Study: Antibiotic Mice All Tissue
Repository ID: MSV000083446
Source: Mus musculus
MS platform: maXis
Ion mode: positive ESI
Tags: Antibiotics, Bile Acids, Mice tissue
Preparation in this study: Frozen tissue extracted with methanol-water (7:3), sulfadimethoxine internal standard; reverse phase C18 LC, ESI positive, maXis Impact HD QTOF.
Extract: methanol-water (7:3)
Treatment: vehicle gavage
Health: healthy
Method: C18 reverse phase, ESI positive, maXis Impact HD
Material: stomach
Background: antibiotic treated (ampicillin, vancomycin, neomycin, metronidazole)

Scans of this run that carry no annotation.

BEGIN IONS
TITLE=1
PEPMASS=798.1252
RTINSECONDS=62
126.0888 48
160.0761 999
161.0738 103
177.1057 172
178.1095 77
329.0702 47
472.2846 43
490.2001 46
622.0462 79
END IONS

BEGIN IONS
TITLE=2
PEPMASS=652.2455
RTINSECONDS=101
85.0322 47
97.0285 52
109.0316 55
120.0790 56
121.0848 49
127.0404 148
136.0640 198
166.0834 180
196.0651 47
198.0912 88
216.1080 49
219.1537 54
244.0959 340
264.1183 346
272.1205 50
292.1198 361
293.1300 88
294.1234 91
310.0784 82
310.1296 999
311.1283 118
312.1389 62
396.9611 54
472.1747 104
483.1424 48
591.1863 54
634.2411 65
649.2234 82
650.1941 148
END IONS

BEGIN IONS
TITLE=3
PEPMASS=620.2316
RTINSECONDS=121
125.9906 27
168.0045 26
204.9675 28
267.9496 36
269.9366 35
274.9303 34
287.9478 46
289.9473 47
290.9238 45
291.9405 43
311.9429 31
329.9629 42
331.9542 143
332.9361 31
333.9468 60
351.9614 55
353.9580 68
371.9768 30
393.9706 238
395.9620 35
413.9830 103
414.9586 48
415.9748 54
416.9594 30
455.9865 187
457.9800 58
475.9960 173
477.9879 336
478.9793 41
493.9916 28
496.0115 27
540.0060 999
541.0061 62
558.0157 333
559.0198 42
602.0178 28
END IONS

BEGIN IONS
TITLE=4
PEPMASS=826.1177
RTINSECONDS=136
144.0816 21
146.0578 54
159.0875 10
188.0701 593
189.0741 75
190.0806 13
203.0531 16
205.0958 330
206.1009 47
389.1221 14
540.0479 13
612.3181 10
622.0269 999
623.0294 135
624.0284 14
END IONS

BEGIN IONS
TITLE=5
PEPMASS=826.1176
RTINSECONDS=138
132.0830 11
146.0558 19
188.0698 554
189.0722 91
205.0973 205
206.1001 22
622.0290 999
623.0319 157
624.0273 33
END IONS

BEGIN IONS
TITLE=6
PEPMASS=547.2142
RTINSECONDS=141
95.0838 29
101.1057 31
115.9564 35
120.0815 58
129.0945 29
131.0586 30
136.0859 37
144.0359 31
144.0831 33
146.0598 139
146.9241 43
147.1142 41
170.0583 49
185.1190 36
188.0706 999
189.0737 181
205.0976 149
206.1026 52
212.0839 32
221.1029 42
223.1116 29
224.1058 34
227.1142 38
227.1520 32
230.1243 44
236.1191 34
286.0927 34
301.0819 34
301.1204 77
307.1527 40
358.2265 30
369.1660 39
372.1893 31
END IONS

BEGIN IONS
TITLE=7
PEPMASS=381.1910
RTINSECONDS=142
84.0430 49
87.0462 57
97.0311 43
99.0077 43
102.0560 60
112.0861 43
115.0376 40
118.0444 51
135.0657 71
136.0639 440
141.0619 37
147.0708 43
148.0620 205
151.0684 41
151.0893 52
162.0781 999
162.9753 34
170.0934 36
171.9419 35
174.1310 38
175.0809 41
175.1144 44
188.0568 577
190.0815 57
192.0502 553
193.0635 37
202.0900 69
206.0660 232
214.1230 34
215.1467 38
216.0552 53
234.0608 337
235.0688 43
252.0748 772
294.0828 52
345.2014 35
END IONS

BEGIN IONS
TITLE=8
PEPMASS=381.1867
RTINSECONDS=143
87.0615 17
102.0534 16
110.0741 43
120.0800 14
132.0993 21
136.0634 104
138.0929 16
147.0720 16
162.0753 105
169.0956 14
175.1134 18
188.0556 89
192.0132 16
192.0539 75
202.1288 13
206.0664 97
210.1284 15
215.1160 15
215.1432 18
216.0556 24
219.1308 21
227.1662 14
227.9812 15
228.1296 18
231.0959 18
232.1260 14
234.0652 209
246.1064 13
252.0753 999
255.1422 18
258.1561 17
259.1355 14
297.1459 20
338.1740 16
367.2419 17
376.1921 14
END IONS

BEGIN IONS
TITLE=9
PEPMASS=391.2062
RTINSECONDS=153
84.0409 136
84.0824 216
96.0426 91
99.1019 79
110.0716 294
111.0693 98
116.0701 130
121.0828 71
128.1046 94
129.0995 91
132.0895 77
141.0794 78
149.0253 84
150.0869 122
153.1075 87
156.0978 96
164.1084 170
179.1141 93
180.0956 102
182.1116 90
182.1292 84
197.1305 71
198.0856 72
199.1081 71
211.1118 84
212.1301 340
216.1233 470
224.1095 71
230.1409 999
231.1461 103
248.1444 98
254.9307 80
263.1142 91
271.1325 80
309.1834 121
355.1378 85
END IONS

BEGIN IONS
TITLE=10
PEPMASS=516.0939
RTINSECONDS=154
84.0456 87
85.0263 105
86.0971 99
97.0304 86
129.0627 73
134.0609 56
136.0212 56
136.0628 999
137.0544 63
164.0916 55
169.0989 86
186.1198 79
187.1419 59
188.0757 97
197.1321 74
213.0860 61
227.1034 59
228.1069 73
239.1111 86
240.1005 80
241.0910 83
242.1575 85
243.1351 113
244.0912 76
258.1085 66
260.1601 159
298.0904 60
311.1199 58
327.1659 62
368.1466 97
369.1541 65
382.1325 57
384.1674 61
419.1932 83
420.1909 61
473.2602 92
END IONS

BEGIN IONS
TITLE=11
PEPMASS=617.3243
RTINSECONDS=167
110.0746 416
129.1001 463
130.0516 543
136.0702 390
141.0660 518
147.0755 999
157.0944 904
183.1462 860
187.1047 481
214.1159 423
216.0955 601
217.1173 966
226.1132 397
229.1010 317
230.1080 339
240.0971 423
269.1638 481
270.1068 324
287.1729 492
297.1592 299
315.1601 489
326.1835 787
336.1597 343
344.1927 470
354.1746 678
369.2067 390
372.1463 445
372.1894 598
425.2547 368
453.2496 627
455.9869 474
510.2709 339
539.9849 306
558.0364 401
576.1497 303
582.3093 383
END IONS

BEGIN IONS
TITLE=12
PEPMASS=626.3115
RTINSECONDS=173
85.0272 75
101.0696 133
127.0403 104
129.0976 138
130.0890 97
141.0905 84
169.0953 112
175.1065 85
180.1094 100
185.1269 119
195.0815 75
201.1247 83
208.1091 105
209.0965 128
227.1013 113
240.0858 74
244.1467 79
247.1135 81
250.1137 81
256.1337 279
258.1461 169
272.1733 88
300.1305 85
304.1551 106
331.9543 86
334.1449 94
366.1764 81
383.1968 164
393.9599 87
477.9831 99
479.0046 137
540.0220 91
541.0126 105
608.2993 95
623.0339 999
624.0344 446
END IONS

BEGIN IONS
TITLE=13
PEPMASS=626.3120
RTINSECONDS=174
85.0263 86
120.0808 72
126.0515 41
127.0004 42
127.0382 75
133.0410 45
136.0638 45
143.1191 47
145.0475 58
147.0770 68
175.1178 42
181.0677 42
185.0903 87
187.1070 47
198.0975 43
204.0900 45
215.1350 64
216.0905 56
227.1013 59
244.1159 63
256.1225 42
316.1796 41
346.1283 48
372.1917 46
398.2020 62
401.1714 41
431.1584 46
455.2237 48
468.2402 47
476.5818 47
608.3064 63
622.0454 70
622.9495 70
623.0357 999
624.0303 354
626.3184 98
END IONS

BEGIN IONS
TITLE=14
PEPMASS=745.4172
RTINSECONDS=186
96.0472 58
96.0807 56
127.0886 58
129.0977 193
136.0694 97
147.0731 85
151.0423 59
169.0934 70
181.0536 59
195.0717 90
198.1242 68
199.1032 103
235.1164 62
243.1314 76
244.0885 68
244.1320 138
245.1286 74
253.1627 148
268.1546 77
293.1368 67
303.1319 58
311.1143 58
314.1395 61
334.1534 57
354.1761 126
355.1627 64
399.2407 59
453.2438 80
493.1911 58
569.2104 63
571.3444 58
631.7820 57
655.7229 57
664.3254 59
742.4139 92
745.4184 999
END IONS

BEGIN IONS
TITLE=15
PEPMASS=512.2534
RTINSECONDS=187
86.0920 98
110.0713 91
120.0815 78
129.1073 165
130.1103 91
136.0785 79
139.0865 54
145.0528 79
157.0979 148
167.0817 64
185.0938 226
187.0698 90
187.1119 115
189.0929 64
201.1221 157
211.1426 161
212.1515 62
213.1262 999
214.1326 179
215.1337 55
226.1258 91
227.1055 54
228.1465 94
262.1548 58
263.1545 61
270.1482 56
282.1470 62
294.1399 61
300.1467 63
301.1558 62
302.1518 56
337.2343 63
397.2077 172
443.2611 62
488.2569 58
510.2964 141
END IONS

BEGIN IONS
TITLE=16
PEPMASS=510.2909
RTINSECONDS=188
110.0680 69
115.0830 78
120.0801 86
129.0195 64
129.1002 166
136.0725 61
170.1353 55
173.0964 85
177.0339 60
183.1497 119
185.0831 61
195.0753 56
201.1260 125
203.1116 55
207.0725 100
209.0551 58
211.1423 114
213.1210 999
214.1217 90
223.1037 94
228.1162 74
230.1457 69
247.1172 53
263.0873 57
268.1546 60
280.1661 74
282.1447 85
285.1342 55
286.1773 72
298.1761 63
300.1556 71
346.1658 76
365.2127 56
395.2234 70
397.2029 147
510.2855 327
END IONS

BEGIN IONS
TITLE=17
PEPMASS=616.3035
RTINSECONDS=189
107.0480 150
115.0895 156
116.0685 165
120.0762 372
129.1003 167
145.0515 438
147.0774 156
156.0764 191
159.0820 220
166.0820 167
171.1186 231
191.1391 154
195.0703 149
199.1057 255
203.1103 202
225.0999 165
226.1223 150
227.1039 321
243.1377 150
244.1303 999
245.1305 213
263.1162 172
287.1522 152
302.1311 176
315.1303 139
326.1951 161
331.1765 145
344.1710 152
372.1888 160
373.1786 216
451.2433 209
498.2933 205
578.2675 202
613.3608 209
614.3561 172
616.3094 297
END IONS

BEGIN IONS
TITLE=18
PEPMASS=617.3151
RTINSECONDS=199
85.0262 463
97.0290 714
101.0703 466
105.0655 303
120.0798 417
127.0389 909
129.1002 434
136.0752 813
145.0495 786
147.0556 425
161.0930 367
165.1015 318
187.1078 329
197.1273 338
211.1463 641
216.0967 338
217.0946 347
226.1147 516
227.1098 690
229.1367 446
229.1538 585
243.1381 326
244.1266 480
245.1228 545
257.1140 384
261.1137 649
270.1451 352
317.1377 364
326.1451 437
359.1672 341
360.1876 999
361.1931 495
402.1719 332
505.2311 347
583.2734 425
615.3455 326
END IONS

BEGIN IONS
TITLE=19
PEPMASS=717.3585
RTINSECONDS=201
84.0433 53
97.0308 65
101.0700 49
127.0401 55
129.1050 80
136.0781 60
145.0510 119
147.0778 52
198.1278 64
199.1430 56
201.1169 74
214.1443 46
215.0970 55
215.1387 67
216.0985 111
218.1352 62
226.1228 193
228.1196 52
229.1612 99
244.1310 999
245.1283 120
273.1823 89
316.1100 52
322.1288 48
324.1081 50
345.1653 50
415.2008 62
427.1805 51
451.2335 103
458.2308 49
469.2360 102
470.2153 55
538.3043 52
714.3523 86
715.3930 70
717.3649 52
END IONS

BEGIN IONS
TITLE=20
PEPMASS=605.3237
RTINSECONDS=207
86.0947 32
101.0644 29
112.0394 28
116.0682 27
120.0797 98
128.1087 38
129.1012 74
136.0734 64
147.0747 203
159.0876 29
159.1118 54
183.1516 28
187.1064 40
187.1415 256
198.1248 47
207.1074 36
215.1031 27
215.1337 188
216.1394 38
217.0821 28
217.1209 87
223.1447 28
226.1120 67
227.1078 49
228.1066 32
229.1162 34
236.1148 34
239.1115 41
242.1207 32
244.1257 999
245.1296 199
246.1296 36
248.0945 29
320.1571 30
355.1641 46
391.1972 41
END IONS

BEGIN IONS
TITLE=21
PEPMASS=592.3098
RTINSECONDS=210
86.0944 195
102.0554 85
104.0506 79
110.0700 83
116.0612 106
129.0688 90
129.0998 156
141.1044 111
145.0530 79
147.0746 128
159.1119 999
183.1139 89
183.1460 86
185.0900 111
185.1651 172
187.1074 567
205.0920 76
213.0827 76
213.1584 128
226.1155 144
226.1547 79
243.1357 149
244.1333 136
244.1647 148
245.1239 102
249.1486 77
263.1412 142
284.1207 78
301.1583 235
302.1522 77
358.2147 87
456.2134 81
513.2363 84
541.2491 90
559.2790 77
590.2886 125
END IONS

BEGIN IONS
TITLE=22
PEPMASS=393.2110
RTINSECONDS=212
84.0785 22
86.0603 16
86.0946 104
91.0513 14
93.0633 15
103.0510 20
110.0732 31
113.1065 18
116.0686 23
119.0476 12
120.0787 999
120.1104 12
121.0812 122
122.0820 18
129.1023 13
130.0605 20
136.0497 12
136.0788 21
142.1380 15
143.1169 266
144.1153 34
170.1279 12
171.1060 21
178.0891 25
181.0593 18
183.1136 14
185.1708 16
203.0752 16
206.0797 14
223.1042 87
226.1136 15
243.0335 12
251.1296 12
277.1350 13
314.1324 12
366.1070 14
END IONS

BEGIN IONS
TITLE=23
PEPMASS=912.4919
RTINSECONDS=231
99.0537 49
102.0517 50
116.0682 48
147.0693 57
174.0521 44
175.1147 68
203.1013 47
204.0841 73
215.1367 50
221.1024 43
229.1525 999
230.1580 272
244.0654 80
244.1283 184
245.1264 48
259.0926 59
329.2355 63
334.0920 53
360.1873 62
411.2939 43
454.2523 65
468.2111 77
498.2171 49
509.8114 46
557.2732 50
559.1538 58
575.2753 51
598.2908 43
605.7749 46
665.4134 43
667.8914 44
733.7361 65
782.9894 47
803.4140 43
832.2950 46
850.3415 50
END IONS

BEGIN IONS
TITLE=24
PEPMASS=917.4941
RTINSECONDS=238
148.0781 43
185.0923 57
186.0763 40
192.0643 60
204.0854 193
213.1214 58
215.1252 55
216.0874 41
217.1172 41
226.1280 47
229.1529 999
230.1563 164
231.1482 40
236.0897 54
244.1295 139
274.1491 63
279.1323 74
282.0702 46
293.1796 56
320.1570 64
354.1815 74
355.2361 75
368.1483 50
433.2450 43
472.1503 44
490.2145 42
513.2300 50
547.2894 50
551.3589 96
598.2972 53
614.3640 42
618.3047 50
624.1722 47
713.3615 65
731.3351 42
915.3837 54
END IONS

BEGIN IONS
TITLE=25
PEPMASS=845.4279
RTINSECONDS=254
86.0936 261
120.0814 129
127.0381 216
145.0540 127
145.0654 151
173.0924 141
177.0539 201
187.1093 143
197.1319 140
207.0637 135
215.1407 130
226.1156 187
229.1510 139
242.1444 146
244.1331 248
263.1417 176
279.1350 152
354.1765 146
359.1590 142
377.1818 499
436.2231 137
488.2127 200
490.2672 999
491.2619 163
492.2676 176
505.2369 927
506.2457 469
557.2947 132
618.3339 163
619.3288 219
640.3279 146
698.4230 216
842.4630 171
843.3717 130
843.4452 281
845.4266 284
END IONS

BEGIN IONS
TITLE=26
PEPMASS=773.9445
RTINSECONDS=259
126.0222 54
337.2515 39
338.2527 11
355.2613 18
450.2668 11
462.2672 226
463.2713 65
464.2716 21
480.2768 999
481.2803 346
482.2783 90
483.2820 22
498.2852 277
499.2870 81
500.2846 15
501.2802 11
516.2976 115
517.2980 28
END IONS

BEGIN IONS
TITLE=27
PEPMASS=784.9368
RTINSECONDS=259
126.0218 74
189.0733 37
203.1143 37
242.1472 69
244.1310 90
279.1368 424
280.1335 50
306.1714 47
339.1955 51
355.2244 54
355.2677 41
392.2226 38
456.2326 40
462.2657 278
463.2670 75
464.2872 67
480.2775 999
481.2769 389
482.2177 47
482.2836 135
498.2532 129
498.2881 245
499.2834 72
500.2948 38
502.2568 58
516.3016 179
517.2974 81
520.2659 115
533.3305 69
538.2801 645
539.2442 49
539.2867 158
539.3304 46
540.2817 99
690.3737 37
727.3997 72
END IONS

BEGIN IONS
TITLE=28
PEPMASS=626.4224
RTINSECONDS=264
110.0676 202
120.0804 57
126.0762 53
129.1012 168
136.0729 61
146.0555 59
146.0930 53
169.0856 53
171.1112 63
187.1065 61
198.0938 57
200.9779 56
207.0608 78
213.1088 62
216.1352 65
226.1187 83
226.1668 97
227.1665 72
248.1107 82
271.1176 55
300.1204 56
305.1588 71
312.1277 60
325.0788 71
337.1342 55
355.1378 81
365.2175 66
405.1982 56
457.9957 80
541.0026 157
558.0142 58
622.0317 175
623.0289 999
624.0304 465
624.3912 61
626.4241 110
END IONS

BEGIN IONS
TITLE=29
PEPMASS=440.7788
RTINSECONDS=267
120.0852 31
143.1202 28
144.0878 27
145.0295 112
159.0945 28
171.1113 69
177.0539 999
178.0601 107
183.1460 130
202.1033 27
211.1422 31
211.1651 28
214.1566 34
219.1442 32
224.1718 29
229.1620 51
242.1495 51
262.1516 31
265.1366 30
265.1697 29
266.1531 39
280.1647 42
281.1657 40
298.1741 58
299.1787 27
306.2169 39
327.2361 26
366.6762 40
393.1986 38
407.2324 36
END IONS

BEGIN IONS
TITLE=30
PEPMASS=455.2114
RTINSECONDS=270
85.0844 36
117.0377 42
128.0707 23
142.0229 23
145.0275 258
146.0272 43
148.0461 25
149.0594 28
177.0551 999
178.0572 179
183.1520 27
197.1006 31
280.1727 28
298.1099 29
END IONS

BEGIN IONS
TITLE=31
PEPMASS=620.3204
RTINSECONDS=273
120.0775 29
158.1162 31
209.1560 30
247.9332 31
269.9391 51
272.1152 47
287.9455 40
289.9445 69
291.9350 38
309.9565 42
310.9968 28
331.9519 133
333.9526 44
351.9609 131
352.9429 50
373.9650 30
391.9749 47
393.9753 237
394.9726 37
395.9706 113
413.9759 153
414.9626 57
415.9711 192
416.9495 35
455.2569 61
455.9865 220
457.9853 65
475.9937 197
476.9864 27
477.9894 432
478.9774 50
496.0085 48
540.0060 999
541.0126 138
558.0170 291
559.0190 34
END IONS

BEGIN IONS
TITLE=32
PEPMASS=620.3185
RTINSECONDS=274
179.0490 27
187.1119 22
212.9205 21
247.9367 26
248.9843 27
267.9373 33
269.9333 36
270.9275 24
287.9458 32
289.9437 23
291.9462 30
311.9477 48
329.9663 22
331.9539 67
332.9294 25
333.9393 22
334.9231 30
351.9600 47
353.9537 33
391.9695 35
393.9701 201
395.9656 36
413.9787 88
415.9697 109
455.9837 137
456.9853 35
457.9850 108
475.9929 156
476.9929 38
477.9909 306
478.9817 51
540.0035 999
541.0100 87
558.0151 320
559.0265 41
602.0134 34
END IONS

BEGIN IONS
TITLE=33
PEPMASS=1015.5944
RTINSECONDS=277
204.0825 52
207.0627 35
208.0638 56
226.0630 33
227.1389 62
319.1291 28
319.2413 38
337.2495 206
338.2457 56
339.2069 28
354.1872 71
395.2206 33
462.2672 999
463.2675 260
464.2686 139
465.2747 42
480.2214 34
480.2762 870
481.2799 144
482.2667 71
482.2999 42
498.1902 35
498.2234 31
498.2867 792
499.2014 31
499.2952 264
500.2303 32
500.2946 55
516.3024 333
517.3118 36
518.3015 35
538.2889 37
571.3317 28
603.2451 28
824.4125 33
1015.5943 63
END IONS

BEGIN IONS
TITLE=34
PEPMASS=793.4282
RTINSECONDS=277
86.0803 55
125.0715 61
146.0555 69
187.1164 77
203.1034 74
227.1701 70
241.2033 67
268.0775 58
326.2557 62
337.2579 120
338.2505 136
352.1759 71
462.2719 999
463.2678 180
464.2630 236
465.2732 57
480.2768 573
481.2806 415
482.2726 82
482.3064 76
498.2411 63
498.2880 559
499.2522 69
499.2939 151
500.2140 55
516.2931 299
517.2876 99
518.3035 90
538.2798 787
538.3414 65
539.2471 59
539.2859 202
554.2739 73
560.2563 73
574.2139 62
656.3887 75
END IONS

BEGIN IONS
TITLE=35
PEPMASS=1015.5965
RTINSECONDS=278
116.0700 43
152.0543 57
169.1350 44
192.0646 63
226.1226 72
227.1426 45
229.1330 43
240.0983 45
332.1569 47
337.2515 71
338.2406 56
344.1464 45
420.2288 51
462.2676 999
463.2659 219
464.2667 104
472.2196 43
480.1731 47
480.2781 600
481.2806 282
482.2768 153
498.0586 46
498.2844 420
499.2360 65
499.2937 129
500.3009 108
516.3002 343
517.3008 170
542.2635 47
575.2928 47
589.2865 51
622.2872 55
821.4238 63
908.6047 51
END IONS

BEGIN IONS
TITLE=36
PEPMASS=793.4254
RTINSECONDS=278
120.0787 56
157.0990 54
197.1068 71
207.0676 73
227.1755 93
238.0349 66
326.2492 72
327.2440 63
337.2501 234
406.9458 58
425.3014 67
462.2653 999
463.2718 385
464.2635 148
465.2983 64
480.2776 704
481.2755 169
482.2644 72
498.2311 90
498.2888 635
499.2845 151
500.2911 66
515.1859 70
516.2909 240
517.3213 105
533.3336 211
538.2740 491
539.2789 135
540.2766 68
541.2845 61
555.2485 56
556.2399 89
588.3885 62
602.1732 61
743.3679 61
776.5036 62
END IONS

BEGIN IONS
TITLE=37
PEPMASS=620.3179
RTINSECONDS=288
125.9907 69
168.0000 43
204.9742 43
211.1333 34
248.9805 41
274.9266 34
287.9466 34
289.9187 42
289.9449 72
291.9365 68
292.9224 54
293.2141 41
329.9566 59
331.9514 110
333.9516 38
351.9619 99
352.9570 33
353.9599 71
371.9664 40
373.9647 68
393.9719 236
395.9605 45
411.9810 32
413.9790 142
415.9698 123
455.9919 146
457.9853 48
475.9919 279
476.9929 44
477.9874 475
478.9917 55
494.0106 34
540.0057 999
541.0016 158
558.0160 400
559.0192 53
END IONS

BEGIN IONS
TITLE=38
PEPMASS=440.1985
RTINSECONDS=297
110.0661 96
145.0267 191
149.0611 124
171.0791 63
177.0541 999
178.0567 82
182.9873 62
201.0588 60
217.0432 73
233.0511 57
291.1324 129
307.0866 114
325.1031 112
352.0966 54
END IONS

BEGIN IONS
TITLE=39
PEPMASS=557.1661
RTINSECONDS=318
86.1029 66
137.0573 57
145.0267 132
169.0493 260
177.0525 999
178.0623 79
184.0777 59
191.0654 65
215.0668 56
217.0808 65
231.0294 56
251.0101 62
286.0708 63
396.0877 75
407.1650 53
END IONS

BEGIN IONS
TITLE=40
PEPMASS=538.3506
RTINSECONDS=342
86.0981 122
104.1066 303
124.9995 132
141.0148 65
184.0760 999
185.0779 92
235.0246 63
239.9610 52
258.0998 52
331.3026 73
442.3491 60
520.3513 99
521.3534 71
536.3369 57
END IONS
